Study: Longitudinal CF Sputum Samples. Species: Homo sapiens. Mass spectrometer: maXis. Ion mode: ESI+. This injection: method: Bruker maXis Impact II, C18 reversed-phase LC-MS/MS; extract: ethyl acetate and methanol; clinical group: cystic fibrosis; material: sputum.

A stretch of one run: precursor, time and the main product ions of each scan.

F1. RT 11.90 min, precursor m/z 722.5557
93.0659: 30, 123.0398: 56
164.0059: 37, 181.0822: 47
184.0721: 887, 185.0748: 55
237.1067: 58, 255.1178: 57
279.2693: 45, 337.2733: 52
361.2741: 90, 362.2736: 35
585.5306: 32, 722.5539: 999

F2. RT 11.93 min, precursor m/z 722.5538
120.9632: 62, 123.0383: 74
124.9973: 37, 184.0718: 999
185.0781: 45, 193.0835: 35
195.1012: 42, 255.1182: 36
337.2755: 34, 339.2953: 32
361.2743: 109, 364.2616: 44
365.1964: 38, 722.5483: 167

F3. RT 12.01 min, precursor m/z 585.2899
123.0383: 999, 137.0549: 497
181.0810: 298, 183.0608: 223
193.0819: 454, 195.0981: 340
209.0772: 223, 221.1161: 236
237.1101: 311, 251.1313: 210
253.1415: 210, 295.1562: 272
325.1631: 208, 529.4673: 210

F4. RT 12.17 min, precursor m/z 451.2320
121.0594: 41, 123.0378: 127
187.0356: 999, 193.0831: 91
209.0769: 105, 221.1139: 39
223.0904: 65, 235.1261: 62
251.1287: 42, 277.1871: 45
279.1229: 41, 394.1953: 35
449.2168: 45, 449.2835: 63

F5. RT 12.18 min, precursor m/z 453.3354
109.0992: 40, 121.0589: 57
123.0385: 149, 163.0697: 45
181.0822: 63, 187.0354: 999
188.0383: 109, 193.0829: 51
209.0798: 57, 251.1239: 49
267.1203: 48, 323.1475: 42
451.2276: 48, 453.3381: 108

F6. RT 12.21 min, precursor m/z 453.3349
121.0572: 89, 123.0383: 276
137.0533: 119, 181.0830: 151
187.0354: 999, 188.0371: 126
193.0837: 90, 207.0963: 96
209.0787: 218, 251.1256: 110
267.1229: 153, 325.1684: 92
451.2347: 93, 453.3292: 111

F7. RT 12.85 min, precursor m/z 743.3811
123.0379: 209, 137.0546: 191
184.0712: 999, 193.0828: 86
197.0789: 105, 251.1297: 125
255.1222: 261, 267.1233: 110
341.1626: 89, 369.1875: 92
385.1855: 106, 395.1654: 86
605.5482: 102, 741.6066: 100

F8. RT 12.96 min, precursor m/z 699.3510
123.0384: 195, 137.0546: 185
179.0666: 104, 181.0812: 163
184.0722: 999, 193.0835: 103
195.0973: 223, 209.0762: 163
251.1251: 130, 255.1218: 133
293.1356: 107, 325.1645: 125
369.1884: 127, 381.1907: 149

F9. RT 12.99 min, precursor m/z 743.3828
123.0386: 364, 137.0530: 206
181.0823: 153, 184.0721: 999
193.0830: 167, 209.0777: 203
223.0945: 120, 255.1218: 194
269.1395: 98, 313.1626: 109
381.1837: 120, 383.2000: 119
385.1823: 207, 605.5543: 201

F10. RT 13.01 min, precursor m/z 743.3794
123.0387: 321, 137.0555: 210
181.0811: 211, 183.0611: 87
184.0715: 999, 235.1319: 98
251.1254: 92, 255.1245: 118
267.1197: 181, 295.1540: 87
329.1575: 142, 383.2034: 138
399.2007: 88, 605.5574: 106

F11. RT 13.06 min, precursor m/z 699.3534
123.0395: 183, 137.0548: 187
179.0665: 86, 184.0728: 999
193.0803: 82, 209.0791: 109
221.1153: 97, 255.1169: 125
267.1200: 104, 337.1671: 73
341.1581: 100, 367.1762: 89
383.1712: 82, 697.5970: 77

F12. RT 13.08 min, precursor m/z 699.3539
123.0378: 278, 137.0560: 123
181.0819: 131, 184.0722: 999
193.0817: 142, 195.0969: 94
209.0768: 130, 253.1395: 93
255.1168: 98, 295.1493: 96
313.1628: 92, 329.1574: 100
339.2920: 93, 697.6229: 99

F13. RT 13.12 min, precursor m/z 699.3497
123.0384: 194, 137.0575: 105
181.0820: 77, 184.0723: 999
197.0781: 110, 237.1094: 139
251.1258: 73, 255.1212: 164
267.1207: 140, 295.1524: 75
337.2731: 92, 341.1574: 85
381.1882: 100, 697.6046: 98

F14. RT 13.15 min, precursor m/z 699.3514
123.0374: 189, 137.0566: 133
181.0843: 125, 184.0719: 999
193.0806: 89, 197.0789: 103
209.0772: 85, 237.1091: 70
267.1226: 76, 269.1383: 73
295.1551: 68, 329.1539: 66
341.1605: 72, 697.6106: 119

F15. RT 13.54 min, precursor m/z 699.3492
123.0376: 182, 137.0535: 120
181.0815: 151, 183.0623: 79
184.0713: 999, 197.0789: 76
209.0758: 80, 223.0978: 79
237.1077: 166, 255.1192: 136
325.1599: 113, 329.1548: 79
341.1586: 81, 697.6263: 89

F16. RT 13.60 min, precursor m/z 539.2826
123.0383: 120, 165.0516: 54
181.0821: 60, 193.0809: 52
195.0988: 63, 209.0796: 69
221.1131: 75, 223.0960: 54
237.1076: 96, 281.2950: 160
282.2800: 999, 283.2829: 267
299.3084: 102, 300.3077: 49

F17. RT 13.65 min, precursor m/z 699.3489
123.0383: 347, 137.0555: 130
181.0819: 184, 184.0719: 999
193.0838: 123, 223.0960: 124
237.1103: 118, 255.1232: 117
267.1180: 97, 309.1699: 100
325.1620: 89, 343.1720: 95
381.1839: 106, 385.1807: 93

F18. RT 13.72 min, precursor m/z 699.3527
121.0607: 110, 123.0382: 247
181.0849: 80, 184.0711: 999
195.0968: 143, 197.0775: 93
209.0794: 136, 223.0936: 86
237.1109: 93, 255.1216: 157
295.1505: 125, 313.1598: 84
323.1475: 81, 329.1557: 139

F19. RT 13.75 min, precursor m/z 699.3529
123.0388: 277, 137.0549: 197
184.0725: 999, 185.0739: 70
193.0826: 76, 197.0782: 119
223.0889: 77, 235.1315: 72
237.1112: 102, 253.1072: 74
255.1171: 161, 311.1464: 74
329.1561: 78, 385.1819: 87

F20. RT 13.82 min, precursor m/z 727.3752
123.0382: 306, 137.0547: 227
181.0831: 306, 193.0841: 179
209.0790: 139, 237.1100: 139
267.1232: 153, 329.1541: 149
369.1928: 133, 542.4908: 346
543.5012: 143, 666.4871: 201
685.4348: 999, 686.4376: 386

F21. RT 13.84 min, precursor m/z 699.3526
123.0385: 274, 137.0554: 108
181.0828: 112, 184.0722: 999
195.0982: 91, 211.0942: 91
253.1067: 80, 255.1215: 138
267.1234: 73, 295.1492: 79
341.1531: 79, 381.1950: 87
397.1807: 91, 697.6169: 78

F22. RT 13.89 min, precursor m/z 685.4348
123.0377: 407, 137.0555: 274
181.0814: 256, 191.0695: 124
193.0808: 272, 209.0771: 139
221.1163: 113, 223.0951: 133
237.1100: 116, 255.1184: 180
323.1624: 115, 329.1543: 124
385.1857: 168, 685.4380: 999
